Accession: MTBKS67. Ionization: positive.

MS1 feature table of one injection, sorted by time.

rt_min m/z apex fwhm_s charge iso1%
51.43 249.206 5.8e3 17 - -
51.46 1140.656 3.3e4 271 - -
51.46 303.651 1.2e4 24 - -
51.46 610.295 1.1e4 21 - -
51.46 1217.573 1.1e4 12 - -
51.46 645.248 1.1e4 21 - -
51.49 610.268 9.1e3 76 - -
51.49 117.590 5.8e3 12 - -
51.52 1287.172 1.9e4 149 - -
51.52 810.901 7.7e3 12 - -
51.54 611.287 2.7e4 243 - -
51.54 378.026 2.0e4 233 - -
51.54 469.354 1.6e4 109 - -
51.57 1139.653 4.2e4 275 - -
51.57 235.182 2.9e4 7 - -
51.57 644.591 1.8e4 146 - -
51.57 303.647 1.7e4 15 - -
51.57 1495.684 1.5e4 81 - -
51.57 188.019 1.4e4 43 - -
51.57 304.641 1.3e4 92 - -
51.57 740.522 1.0e4 60 - -
51.57 378.046 6.4e3 82 - -
51.60 376.032 4.3e4 32 - -
51.60 683.074 1.3e4 60 - -
51.60 772.594 9.4e3 23 - -
51.60 380.023 8.5e3 47 - -
51.60 236.179 7.6e3 30 - -
51.60 304.152 6.6e3 23 - -
51.63 666.604 3.4e4 234 - -
51.63 376.043 2.6e4 11 - -
51.63 778.547 2.0e4 18 1 54
51.63 904.568 1.1e4 105 - -
51.63 189.018 9.4e3 13 - -
51.67 188.019 1.2e4 33 - -
51.67 810.378 1.0e4 136 - -
51.70 956.631 2.1e4 26 1 60
51.70 1126.687 1.2e4 63 - -
51.73 984.854 9.4e3 8 - -
51.76 553.596 1.0e4 51 - -
51.79 609.264 2.7e4 74 - -
